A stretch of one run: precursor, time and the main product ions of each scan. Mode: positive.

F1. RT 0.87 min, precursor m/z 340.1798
86.0956/16% 110.0717/100% 147.0773/27%
155.0928/23% 176.0813/16% 177.1019/15%
221.1056/16% 244.1292/88% 249.0939/20%
266.1245/18% 288.1112/19% 305.1324/16%
323.1470/46% 324.1506/16%

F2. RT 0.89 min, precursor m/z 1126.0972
132.0812/3% 144.0883/4% 146.0595/21%
170.0590/4% 188.0710/81% 189.0744/9%
205.0563/3% 205.0981/100% 206.1008/8%
247.9327/4% 677.9713/5% 789.9949/3%
922.0025/44% 923.0014/6%

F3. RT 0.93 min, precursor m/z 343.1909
110.0677/8% 130.0643/44% 131.0654/7%
136.0751/8% 149.0772/6% 153.0649/12%
155.0815/25% 170.0570/10% 173.0923/5%
267.1339/14% 284.1414/19% 285.1402/9%
326.1622/12% 343.1892/100%

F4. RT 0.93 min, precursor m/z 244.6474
86.0575/5% 101.0700/7% 120.0826/11%
141.0640/18% 142.0629/7% 144.0780/9%
157.1178/5% 158.0548/7% 197.0927/100%
198.0977/13% 217.1325/5% 222.1292/5%
227.1207/6% 228.7659/5%

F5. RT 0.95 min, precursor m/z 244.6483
86.0960/5% 106.0492/3% 118.9657/3%
120.0799/11% 129.1087/8% 130.0668/5%
140.0602/3% 141.0648/14% 144.0815/4%
197.0931/100% 199.0868/3% 217.1314/3%
232.0561/4% 243.1326/4%

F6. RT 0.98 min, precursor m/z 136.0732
77.9345/10% 91.0564/8% 95.0587/10%
105.0089/8% 107.0833/12% 121.9516/6%
124.0475/11% 136.0739/100%

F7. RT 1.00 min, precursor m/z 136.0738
91.0540/8% 92.0548/12% 104.0509/9%
111.0223/7% 124.0512/11% 126.0250/8%
132.0469/9% 136.0749/100%

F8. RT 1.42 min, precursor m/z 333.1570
86.0934/13% 109.0766/29% 110.0776/9%
113.1120/9% 120.0777/24% 122.0591/30%
128.0683/9% 130.0612/9% 136.0769/10%
170.0902/12% 173.1294/11% 188.0678/10%
291.1414/29% 333.1555/100%

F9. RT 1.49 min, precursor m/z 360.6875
84.0824/27% 110.0677/33% 120.0818/21%
129.1021/25% 171.1523/18% 176.1091/17%
227.0151/28% 240.0741/19% 289.1620/24%
317.1196/17% 333.0492/100% 343.1317/17%
359.0576/19% 360.6888/19%

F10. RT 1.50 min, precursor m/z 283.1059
86.0952/23% 118.9252/11% 119.0083/14%
120.0790/8% 130.0630/10% 133.0505/11%
171.0742/11% 193.1294/10% 195.1093/9%
196.0931/8% 211.0261/12% 211.9876/11%
248.0938/12% 283.1078/100%

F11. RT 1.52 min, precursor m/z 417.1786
125.0679/16% 132.0794/16% 144.0807/23%
159.0885/51% 160.0961/17% 219.1146/33%
229.1478/17% 256.1443/100% 261.1208/27%
284.1352/53% 286.1731/19% 303.0948/26%
320.1243/81% 417.1826/91%

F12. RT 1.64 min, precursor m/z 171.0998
110.9733/4% 126.0919/6% 128.9524/6%
129.0612/6% 162.0038/4% 171.1012/100%

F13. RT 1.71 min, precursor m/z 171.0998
84.9579/9% 87.0551/11% 88.9507/14%
93.0716/11% 125.0037/9% 130.9618/9%
134.9803/12% 136.0205/13% 137.0372/12%
138.9862/16% 150.0111/10% 155.0639/14%
169.0643/11% 171.1001/100%

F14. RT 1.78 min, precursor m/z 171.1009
86.0972/11% 95.9684/6% 107.0839/7%
114.0889/8% 114.1091/7% 122.0307/8%
125.0708/10% 138.9840/4% 153.0038/10%
171.0984/100%

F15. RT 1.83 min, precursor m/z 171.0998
83.0891/14% 86.0602/12% 98.0945/12%
107.0468/8% 115.0742/8% 130.0041/11%
130.9756/9% 131.9777/9% 139.0624/9%
142.0230/10% 143.9981/9% 145.9310/11%
150.0143/8% 171.0992/100%

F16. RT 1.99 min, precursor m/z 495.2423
127.0356/4% 127.0811/5% 136.0816/4%
143.1196/4% 227.1154/5% 230.1135/18%
259.1177/100% 260.1175/19% 261.1141/6%
277.1166/4% 315.0601/4% 315.1964/4%
336.1477/4% 345.1586/4%

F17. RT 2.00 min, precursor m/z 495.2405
88.0401/9% 121.0842/8% 127.0840/7%
136.0743/16% 138.0815/8% 173.0862/10%
230.1139/36% 231.1141/8% 259.1146/100%
260.1263/7% 268.1628/12% 318.1777/7%
336.1512/7% 467.2527/7%

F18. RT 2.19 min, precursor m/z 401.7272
84.0805/34% 129.1019/18% 130.0490/13%
136.0757/18% 147.0766/28% 181.1340/10%
183.1502/8% 227.1040/16% 233.1288/8%
244.1295/100% 245.1330/10% 261.1226/10%
299.2078/23% 396.2615/10%

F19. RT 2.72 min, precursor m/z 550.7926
127.0867/5% 133.0607/4% 136.0759/26%
155.0818/17% 183.1491/8% 213.0871/8%
217.1348/12% 230.1140/100% 231.1171/11%
235.1448/16% 245.1290/8% 263.1393/9%
337.2245/11% 365.2179/19%

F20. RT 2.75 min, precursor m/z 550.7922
120.0802/6% 136.0750/21% 155.0817/9%
183.1502/7% 213.0858/7% 217.1343/10%
230.1140/100% 231.1125/12% 235.1441/15%
245.1279/10% 263.1384/10% 337.2254/11%
360.1926/4% 365.2195/21%

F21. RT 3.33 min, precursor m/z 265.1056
81.0716/9% 105.0689/11% 138.1250/12%
158.9914/9% 171.9764/12% 209.0930/9%
210.0919/9% 215.0252/10% 223.0698/22%
230.0953/17% 233.0785/9% 243.0571/11%
250.1244/32% 265.1056/100%

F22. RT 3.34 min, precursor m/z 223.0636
126.9710/19% 133.0098/19% 151.0171/33%
153.0173/34% 167.0636/21% 169.0377/40%
176.0526/24% 180.9815/26% 181.0304/30%
207.0323/70% 208.0305/21% 209.0116/76%
216.9629/23% 223.0642/100%

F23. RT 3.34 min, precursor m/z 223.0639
153.0056/13% 176.0516/10% 178.9615/10%
179.1198/15% 179.9578/8% 182.9541/8%
191.0020/17% 192.0040/11% 201.9817/15%
207.0277/19% 209.0184/63% 210.0730/14%
213.9336/12% 223.0663/100%

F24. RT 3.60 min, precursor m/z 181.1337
111.0669/8% 121.0841/7% 131.9710/11%
136.1097/9% 138.0609/10% 153.1378/64%
154.1437/21% 157.0185/5% 157.9934/9%
159.9629/14% 162.0916/6% 163.1219/8%
168.0665/11% 181.1303/100%

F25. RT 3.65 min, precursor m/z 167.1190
84.9596/64% 85.0745/10% 107.0689/12%
116.0195/11% 124.0371/13% 125.9880/19%
138.0777/9% 139.1214/31% 143.0581/8%
143.9976/21% 145.0603/10% 147.0344/9%
162.0095/24% 167.1189/100%

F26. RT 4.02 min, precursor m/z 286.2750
107.0835/8% 123.1150/11% 131.0013/8%
167.1171/9% 183.1922/10% 215.0568/10%
215.2021/11% 227.1330/11% 240.2750/9%
251.1307/10% 268.2621/26% 268.2905/9%
284.3459/9% 286.2782/100%

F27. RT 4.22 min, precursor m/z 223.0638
85.0647/28% 149.1384/83% 151.0240/53%
165.9754/53% 169.0378/43% 183.1133/47%
189.9439/60% 200.9678/23% 203.0803/23%
206.9984/43% 207.0343/30% 209.0125/85%
211.0989/57% 223.0648/100%

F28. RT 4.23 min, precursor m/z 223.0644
100.9377/25% 148.1129/28% 148.9789/33%
155.9767/28% 159.9608/35% 164.9163/30%
166.0505/32% 181.0741/35% 182.9929/27%
190.9997/27% 200.9773/25% 204.9970/34%
211.0063/29% 223.0627/100%

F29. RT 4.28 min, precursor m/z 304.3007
91.0548/14% 111.1115/13% 113.0578/20%
123.1105/19% 125.0634/13% 155.0715/22%
171.0156/11% 176.0039/15% 212.2345/26%
213.2414/16% 215.1119/17% 259.0960/12%
302.3102/14% 304.3026/100%

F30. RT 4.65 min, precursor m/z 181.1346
116.0352/6% 120.0723/7% 124.1139/8%
131.0656/8% 136.1109/6% 138.0671/7%
145.0571/6% 153.1367/31% 154.1420/8%
155.1162/9% 159.0578/13% 169.0580/7%
179.0893/6% 181.1344/100%

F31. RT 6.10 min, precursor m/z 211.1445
86.0957/13% 87.0995/2% 98.0500/3%
98.0641/3% 127.0907/2% 138.1339/4%
139.1212/3% 154.0784/2% 155.0702/3%
156.0762/3% 167.1583/3% 183.1474/4%
186.9304/3% 211.1461/100%

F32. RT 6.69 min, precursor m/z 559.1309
162.0140/6% 218.9862/4% 219.0928/4%
227.0018/4% 265.9850/5% 283.0319/5%
289.1026/6% 305.0187/5% 346.9485/5%
358.0465/5% 373.1032/8% 419.9231/5%
543.2608/5% 559.1287/100%

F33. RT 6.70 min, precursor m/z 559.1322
182.9643/2% 223.0688/3% 225.0438/4%
267.9901/2% 283.0350/2% 286.0089/2%
299.0663/3% 301.0626/4% 355.0656/2%
357.0630/4% 373.1095/6% 374.1065/3%
375.0785/2% 559.1312/100%

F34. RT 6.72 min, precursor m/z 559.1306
163.9765/4% 191.8960/2% 223.0633/5%
224.0885/2% 237.0517/2% 322.0516/2%
339.9514/2% 355.0619/6% 356.0531/3%
357.0615/5% 357.0888/5% 358.0634/3%
373.1047/8% 559.1301/100%

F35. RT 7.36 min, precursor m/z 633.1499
167.0533/3% 209.0301/3% 223.0664/4%
225.0465/4% 227.0403/3% 298.0854/3%
299.0615/6% 356.0734/3% 357.0711/4%
358.0692/3% 371.1078/4% 372.0978/5%
373.0990/6% 633.1497/100%

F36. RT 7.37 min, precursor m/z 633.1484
190.9077/2% 207.0627/2% 225.0475/3%
228.0404/2% 266.9960/2% 287.0125/3%
288.0039/2% 300.0448/2% 356.0744/3%
357.0686/9% 371.0976/2% 372.1003/4%
631.4863/4% 633.1494/100%

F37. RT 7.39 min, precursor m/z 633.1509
210.8199/12% 219.1125/14% 223.0621/17%
225.0435/27% 283.9249/14% 299.0620/19%
300.0640/12% 300.8998/12% 302.0622/31%
304.7918/13% 309.9669/12% 373.1251/11%
448.1305/15% 633.1511/100%

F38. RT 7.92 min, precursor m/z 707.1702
167.0569/5% 225.0454/9% 227.0406/3%
285.0152/4% 297.0752/4% 299.0570/4%
355.0739/8% 356.0811/4% 357.0672/12%
360.0219/4% 373.0960/3% 430.0905/3%
432.0924/4% 707.1664/100%

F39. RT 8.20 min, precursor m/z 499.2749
162.9162/11% 226.0533/8% 231.7927/7%
237.1202/8% 251.1378/7% 284.8196/18%
302.8079/6% 303.8351/9% 332.9133/6%
433.0252/7% 455.3126/15% 475.3877/11%
497.2971/7% 499.2767/100%

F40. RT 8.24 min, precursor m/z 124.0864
123.0556/6% 123.0699/7% 123.0901/19%
123.1098/8% 123.9646/8% 124.0378/5%
124.0867/100%

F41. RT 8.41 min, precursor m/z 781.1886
224.0647/9% 225.0476/14% 297.0835/10%
299.0562/18% 300.0632/11% 301.0643/8%
355.0628/8% 357.0735/12% 371.1015/16%
372.0994/17% 373.0971/8% 431.0874/9%
447.1121/9% 781.1855/100%

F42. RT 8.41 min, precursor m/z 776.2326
149.0433/22% 223.0625/48% 224.0681/23%
225.0432/59% 281.0504/33% 285.0111/51%
297.0860/23% 299.0624/65% 355.0702/59%
356.0743/21% 371.1013/100% 429.0849/23%
445.1211/42% 446.1227/28%

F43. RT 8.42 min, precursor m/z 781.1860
285.0081/13% 297.0823/8% 299.0634/8%
300.0590/8% 355.0697/8% 357.0768/6%
371.1030/16% 372.1052/13% 373.1006/17%
430.0908/8% 431.0893/11% 446.1191/9%
447.1216/7% 781.1867/100%

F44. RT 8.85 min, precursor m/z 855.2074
223.0654/14% 285.0103/17% 299.0643/21%
355.0686/22% 356.0691/17% 357.0682/21%
359.0282/13% 371.1022/29% 372.1072/22%
373.0967/23% 431.0888/13% 445.1202/16%
446.1223/15% 855.2047/100%

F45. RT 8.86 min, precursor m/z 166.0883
103.0559/4% 111.0659/5% 120.0810/100%
124.0872/10% 131.0440/11% 137.1163/7%
139.1014/10% 139.1215/9% 142.9636/4%
148.0901/3% 166.0908/18%

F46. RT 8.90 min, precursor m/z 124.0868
122.9694/4% 123.0957/11% 123.1176/7%
123.9661/14% 124.0405/7% 124.0545/5%
124.0856/100%

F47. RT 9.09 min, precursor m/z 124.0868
123.0970/8% 123.9644/17% 124.0404/8%
124.0871/100%

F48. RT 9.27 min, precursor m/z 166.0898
107.0494/14% 120.0790/100% 124.0867/41%
125.0682/10% 139.1233/34% 149.0604/5%
150.0859/7% 166.0937/62%

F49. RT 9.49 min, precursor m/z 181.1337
85.0757/6% 121.1029/6% 123.0893/6%
125.0816/9% 127.1203/6% 135.1033/10%
139.0806/5% 147.9619/6% 152.0633/7%
153.1442/30% 154.0826/6% 154.1340/11%
161.0946/6% 181.1311/100%

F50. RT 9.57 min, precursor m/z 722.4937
251.0434/12% 327.0190/9% 327.0793/42%
383.1335/13% 439.2115/29% 440.2065/11%
495.2620/38% 496.2723/23% 552.3328/10%
607.4023/31% 663.4510/100% 664.4589/44%
685.4339/64% 686.4340/40%

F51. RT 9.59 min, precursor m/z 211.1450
114.0906/21% 123.1163/8% 151.0549/10%
154.0797/26% 165.0481/10% 168.0844/13%
169.0819/8% 193.0781/10% 211.1483/100%

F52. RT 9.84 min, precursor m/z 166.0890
103.0530/4% 109.0764/5% 120.0804/100%
121.0843/20% 124.0886/19% 125.0742/6%
131.0480/3% 139.1063/5% 139.1333/9%
147.0923/10% 149.0504/5% 150.0678/5%
166.0928/50%

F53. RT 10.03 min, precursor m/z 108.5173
79.0006/8% 87.0035/59% 88.0048/54%
90.0093/10% 92.9561/6% 93.0227/13%
93.9549/7% 96.0079/100% 96.9788/5%
97.0081/56% 98.0048/9% 105.0108/22%
106.0133/84% 107.0155/25%

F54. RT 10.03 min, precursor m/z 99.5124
74.9335/4% 83.9992/3% 87.0052/8%
88.0045/25% 89.0001/2% 93.0030/4%
96.0095/10% 97.0096/100% 98.0071/14%

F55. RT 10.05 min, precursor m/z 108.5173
77.9965/3% 78.9981/4% 86.0057/7%
87.0039/94% 88.0042/8% 90.9485/4%
95.0099/11% 96.0088/100% 97.0091/12%
98.0139/3% 99.0133/2% 104.0180/2%
105.0138/9% 106.0132/13%

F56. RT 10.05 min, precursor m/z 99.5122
78.0006/3% 78.9971/4% 87.0038/32%
88.0038/22% 89.0027/7% 90.9474/3%
96.0094/38% 97.0093/100% 98.0077/13%

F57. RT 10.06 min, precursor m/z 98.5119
77.9996/8% 87.0037/100% 87.0531/2%
88.0044/13% 88.0227/4% 88.1061/2%
89.0023/4% 90.9477/5% 92.9445/2%
95.0093/5% 96.0088/82% 97.0095/44%

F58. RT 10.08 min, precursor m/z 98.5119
77.9988/4% 86.0070/4% 87.0037/79%
88.0028/5% 90.9482/3% 95.0103/6%
96.0093/100% 97.0089/15%

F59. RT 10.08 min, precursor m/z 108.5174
77.9990/7% 86.0060/15% 87.0038/100%
90.9441/3% 95.0107/14% 96.0093/96%
97.0092/3% 99.0129/4% 105.0142/8%

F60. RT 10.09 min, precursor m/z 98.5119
77.9990/4% 86.0068/6% 87.0040/87%
88.0227/2% 90.9463/4% 95.0122/9%
96.0094/100% 97.0100/8%

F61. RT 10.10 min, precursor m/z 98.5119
77.9986/8% 86.0066/5% 87.0038/94%
87.0421/3% 88.0039/2% 90.9474/5%
95.0113/8% 96.0092/100% 97.0101/4%

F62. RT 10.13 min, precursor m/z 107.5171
77.0005/7% 86.0061/91% 87.0046/100%
87.9457/5% 88.9254/17% 89.9420/6%
92.9559/9% 95.0119/66% 96.0089/49%
99.0149/10%

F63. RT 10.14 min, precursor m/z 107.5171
82.9775/7% 86.0055/73% 87.0038/100%
88.0260/12% 88.9333/43% 93.0192/26%
95.0123/39% 96.0095/29% 104.0187/9%

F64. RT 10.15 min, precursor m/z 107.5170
77.0040/10% 86.0056/100% 87.0059/50%
88.9333/15% 93.0196/36% 95.0113/55%
96.0084/39% 99.0132/23% 104.0163/17%
105.0158/41%

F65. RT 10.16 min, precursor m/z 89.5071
77.9997/6% 78.0323/2% 81.9368/3%
86.0051/9% 87.0040/100% 88.0070/4%

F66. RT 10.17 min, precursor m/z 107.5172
76.9999/13% 77.9972/13% 86.0062/58%
87.0029/31% 88.9323/23% 89.9386/7%
93.0195/27% 95.0098/15% 96.0097/100%
98.0152/9%

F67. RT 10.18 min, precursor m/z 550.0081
95.0089/35% 115.9595/65% 133.9702/97%
151.9789/57% 175.9884/26% 232.9168/25%
245.9338/22% 247.9312/66% 250.9360/23%
471.9844/27% 480.9875/25% 498.4843/29%
526.9969/100% 535.5410/26%

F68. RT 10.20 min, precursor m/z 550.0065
115.9590/76% 133.9698/100% 151.9822/19%
165.9537/13% 227.9771/15% 246.9248/14%
247.9341/42% 248.9035/18% 470.9912/26%
496.4510/14% 496.4796/15% 526.9996/15%
527.4971/32% 537.9882/19%

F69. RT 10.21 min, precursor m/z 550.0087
92.9451/32% 115.9589/85% 116.9573/21%
131.9716/22% 133.9707/100% 151.9802/62%
228.9089/35% 247.9275/38% 258.9767/31%
440.4748/22% 481.9840/21% 525.9927/26%
526.9979/51% 537.0026/25%

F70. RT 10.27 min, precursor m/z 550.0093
115.9586/84% 133.9696/100% 195.0985/17%
247.9345/35% 250.9156/18% 276.9933/19%
364.8675/18% 366.9056/17% 440.4681/17%
473.7708/20% 526.5074/20% 526.9901/86%
527.4973/35% 536.9771/25%

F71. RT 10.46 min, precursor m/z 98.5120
87.0029/52% 95.0111/19% 96.0102/100%
96.0899/8%

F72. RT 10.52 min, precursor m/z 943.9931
257.0559/10% 267.1135/11% 354.4095/10%
463.2729/15% 487.9450/9% 512.0148/10%
531.0512/10% 539.6242/13% 546.2592/12%
582.7199/9% 660.7095/10% 723.2855/9%
743.5710/10% 943.9887/100%

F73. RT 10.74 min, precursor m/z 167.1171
84.9584/53% 109.0479/13% 124.0794/10%
125.9611/7% 137.1125/7% 137.9488/6%
139.1208/21% 140.1260/6% 141.1037/7%
142.9648/6% 143.9967/6% 156.9590/5%
162.0061/7% 167.1157/100%

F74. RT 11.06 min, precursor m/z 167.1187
83.9260/5% 84.9592/53% 92.0619/3%
102.9680/3% 120.0922/5% 120.9791/4%
133.0751/5% 134.0859/3% 139.1247/38%
140.1279/7% 143.9950/14% 145.0710/4%
149.1032/5% 167.1196/100%

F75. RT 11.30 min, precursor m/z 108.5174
86.0031/11% 87.0024/20% 95.0102/5%
96.0103/100%

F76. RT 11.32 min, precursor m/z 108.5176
81.0346/10% 86.0113/18% 87.0025/58%
93.0013/11% 96.0105/100%

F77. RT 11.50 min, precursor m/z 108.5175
79.0566/11% 86.0076/33% 87.0039/68%
89.0120/11% 90.9008/6% 96.0082/100%
105.0142/19%

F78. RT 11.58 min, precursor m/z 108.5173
86.0068/11% 86.9889/11% 87.0043/83%
89.9868/5% 96.0093/100%

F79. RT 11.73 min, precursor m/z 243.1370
86.0604/9% 120.0840/19% 127.0070/7%
132.0701/5% 145.9840/7% 150.9788/8%
181.0877/8% 195.1734/5% 197.1531/7%
200.1143/8% 202.2193/5% 227.8544/8%
243.1355/100%

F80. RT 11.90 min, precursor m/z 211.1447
86.0577/5% 86.0975/23% 99.0636/3%
136.1277/6% 138.1263/9% 153.9757/6%
154.0725/8% 158.0242/6% 168.1345/7%
183.1514/13% 183.1939/8% 184.1497/5%
194.1088/4% 211.1471/100%

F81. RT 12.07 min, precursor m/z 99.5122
74.9369/35% 87.0040/37% 88.0019/98%
95.9116/44% 97.0090/100% 98.0104/40%

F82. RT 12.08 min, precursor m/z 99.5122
83.9972/12% 87.0056/11% 88.0025/49%
97.0091/100% 98.0102/13%

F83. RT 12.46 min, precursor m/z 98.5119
87.0048/62% 96.0094/100% 96.5084/12%
98.5109/62%

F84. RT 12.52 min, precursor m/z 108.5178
77.9988/10% 87.0031/23% 95.0101/15%
96.0086/100% 98.0108/7% 99.9492/5%
105.0151/17%

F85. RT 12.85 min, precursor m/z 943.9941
211.1052/15% 250.9546/15% 323.9817/15%
339.0801/14% 341.8673/16% 362.9152/14%
471.0163/18% 551.9982/13% 590.3112/15%
594.7712/18% 678.9566/13% 717.0450/13%
932.9390/16% 943.9855/100%

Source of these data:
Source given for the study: Homo sapiens
MS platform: maXis
Study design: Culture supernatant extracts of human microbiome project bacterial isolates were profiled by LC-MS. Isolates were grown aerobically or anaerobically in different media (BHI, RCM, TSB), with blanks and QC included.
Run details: method: C18 reverse phase, positive ESI, maXis Impact HD; medium: reinforced clostridial medium; strain: Parabacteroides merdae CL09T00C40; setting: anaerobic; extract: SPE, 100% methanol elution; material: culture supernatant
Study: HMP cultures full set
Keywords: bacteria, cultures, gut
